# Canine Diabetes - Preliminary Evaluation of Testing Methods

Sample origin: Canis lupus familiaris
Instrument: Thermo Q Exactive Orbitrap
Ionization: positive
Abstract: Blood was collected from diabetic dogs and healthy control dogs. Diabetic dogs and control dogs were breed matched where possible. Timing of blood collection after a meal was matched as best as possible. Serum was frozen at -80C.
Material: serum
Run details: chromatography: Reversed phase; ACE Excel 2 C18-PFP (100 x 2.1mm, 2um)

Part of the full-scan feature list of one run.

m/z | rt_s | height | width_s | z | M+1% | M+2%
231.1698 | 399 | 1.6e5 | 2 | 1 | 14 | -
262.1643 | 400 | 1.9e5 | 2 | - | - | -
99.5123 | 400 | 4.1e5 | 101 | - | - | -
146.0598 | 401 | 5.7e5 | 2 | 1 | 10 | -
190.1434 | 402 | 2.3e5 | 2 | 1 | 10 | -
100.1120 | 403 | 2.4e5 | 3 | 1 | 8 | -
305.0849 | 404 | 7.2e5 | 2 | 1 | 14 | 3
283.1030 | 404 | 3.9e5 | 2 | 1 | 11 | -
151.0611 | 404 | 4.4e5 | 2 | - | - | -
216.1226 | 404 | 4.4e5 | 2 | 1 | 11 | -
227.1020 | 404 | 3.5e5 | 3 | 1 | 12 | -
173.1281 | 404 | 2.0e5 | 2 | - | - | -
133.5441 | 405 | 1.9e5 | 3 | - | - | -
100.0756 | 405 | 2.0e5 | 5 | - | - | -
206.2061 | 405 | 3.2e5 | 11 | 2 | 35 | -
233.0914 | 406 | 2.1e5 | 2 | 1 | 12 | -
89.5067 | 407 | 7.8e5 | 33 | - | - | -
90.0552 | 408 | 1.6e5 | 26 | - | - | -
237.0864 | 408 | 8.3e5 | 2 | 1 | 14 | -
189.1229 | 408 | 3.6e5 | 2 | 1 | 9 | -
100.0289 | 408 | 3.3e5 | 82 | 1 | 5 | -
263.9988 | 408 | 3.2e5 | 2 | 1 | 10 | 7
286.1027 | 409 | 4.2e5 | 2 | 1 | 12 | -
154.0608 | 409 | 3.1e5 | 2 | - | - | -
82.0222 | 409 | 3.3e5 | 33 | - | - | -
157.0832 | 409 | 1.1e6 | 2 | 1 | 6 | -
138.0911 | 409 | 9.6e5 | 2 | 1 | 8 | -
180.1590 | 409 | 1.7e5 | 2 | - | - | -
231.1697 | 410 | 5.2e5 | 2 | 1 | 12 | -
247.1282 | 410 | 3.8e5 | 2 | 1 | 11 | -
165.1121 | 411 | 2.4e5 | 2 | 1 | 7 | -
326.1451 | 411 | 1.6e5 | 2 | - | - | -
187.0936 | 411 | 1.6e5 | 2 | - | - | -
353.1964 | 411 | 1.8e5 | 2 | 1 | 27 | -
77.9985 | 411 | 1.7e5 | 14 | - | - | -
122.0963 | 412 | 2.6e5 | 6 | 1 | 10 | -
221.0915 | 413 | 6.8e5 | 3 | 1 | 13 | -
137.0456 | 413 | 2.7e5 | 2 | - | - | -
220.1174 | 413 | 2.7e5 | 2 | 1 | 11 | -
216.0661 | 413 | 1.6e5 | 2 | - | - | -
251.0769 | 413 | 7.1e5 | 2 | 1 | 12 | -
273.0587 | 413 | 5.3e5 | 1 | 1 | 10 | -
82.0221 | 413 | 3.3e5 | 2 | - | - | -
382.1699 | 413 | 3.3e5 | 2 | 1 | 18 | -
210.5620 | 413 | 3.2e5 | 2 | 2 | 16 | -
311.1705 | 414 | 1.9e5 | 2 | 1 | 17 | -
111.0437 | 415 | 4.2e5 | 2 | 1 | 6 | -
99.0138 | 415 | 3.0e5 | 20 | - | - | -
129.0547 | 415 | 3.0e5 | 3 | - | - | -
158.9610 | 416 | 1.1e6 | 196 | - | - | -
91.5237 | 416 | 1.7e5 | 51 | - | - | -
173.1282 | 416 | 4.5e5 | 2 | 1 | 7 | -
141.8066 | 416 | 1.9e5 | 9 | 3 | 29 | -
212.2060 | 416 | 3.1e5 | 12 | 2 | 28 | -
229.0691 | 416 | 2.2e5 | 2 | - | - | -
207.0871 | 416 | 1.7e5 | 3 | 1 | 14 | -
143.1064 | 417 | 3.6e5 | 2 | 1 | 8 | -
165.0541 | 417 | 2.1e5 | 2 | 1 | 13 | -
74.0601 | 417 | 2.0e5 | 43 | - | - | -
183.0989 | 417 | 5.3e5 | 2 | 1 | 9 | -
160.0754 | 418 | 7.1e5 | 2 | 1 | 11 | -
189.1018 | 418 | 1.2e6 | 2 | 1 | 12 | -
231.1334 | 418 | 1.0e6 | 2 | 1 | 11 | -
155.5571 | 418 | 2.4e5 | 2 | 2 | 13 | -
145.0350 | 418 | 1.3e6 | 192 | - | - | -
311.1230 | 418 | 1.8e5 | 2 | 1 | 25 | -
89.5067 | 419 | 9.5e5 | 15 | - | - | -
97.5144 | 419 | 3.4e5 | 80 | - | - | -
181.0716 | 419 | 3.6e5 | 2 | - | - | -
279.0970 | 419 | 2.1e5 | 2 | 1 | 16 | -
160.0965 | 420 | 9.8e5 | 2 | 1 | 8 | -
195.1125 | 420 | 9.6e5 | 2 | 1 | 12 | -
74.0601 | 420 | 2.0e5 | 2 | - | - | -
263.0843 | 421 | 4.4e5 | 2 | 1 | 13 | 6
79.0179 | 421 | 7.3e5 | 8 | - | - | -
178.1223 | 421 | 4.9e5 | 10 | 1 | 12 | -
134.0444 | 421 | 2.0e5 | 2 | - | - | -
171.1124 | 422 | 4.4e5 | 2 | 1 | 9 | -
183.0624 | 422 | 1.7e5 | 2 | - | - | -
312.1294 | 422 | 5.1e5 | 2 | 1 | 14 | -
122.5281 | 422 | 2.1e5 | 2 | - | - | -
147.0650 | 422 | 1.6e5 | 2 | - | - | -
174.1486 | 422 | 1.6e5 | 2 | - | - | -
134.0361 | 423 | 7.4e5 | 2 | - | - | -
129.0546 | 423 | 3.9e5 | 2 | - | - | -
111.0437 | 423 | 2.9e5 | 2 | - | - | -
248.1308 | 423 | 1.7e5 | 2 | 1 | 17 | -
88.0232 | 423 | 2.7e5 | 1 | - | - | -
259.1758 | 423 | 2.0e5 | 2 | 1 | 11 | -
208.1327 | 423 | 1.8e5 | 4 | - | - | -
284.2061 | 424 | 5.8e5 | 2 | 1 | 13 | -
139.0515 | 424 | 1.8e5 | 2 | - | - | -
88.0232 | 424 | 2.8e5 | 4 | - | - | -
136.0729 | 424 | 2.1e5 | 3 | - | - | -
154.0334 | 424 | 4.5e5 | 2 | 2 | 12 | -
182.0806 | 424 | 2.1e5 | 3 | - | - | -
156.0418 | 424 | 1.6e5 | 60 | - | - | -
165.5415 | 425 | 8.1e5 | 2 | 2 | 14 | -
145.0283 | 425 | 4.6e5 | 2 | 1 | 4 | 2
107.0488 | 425 | 2.2e5 | 2 | - | - | -
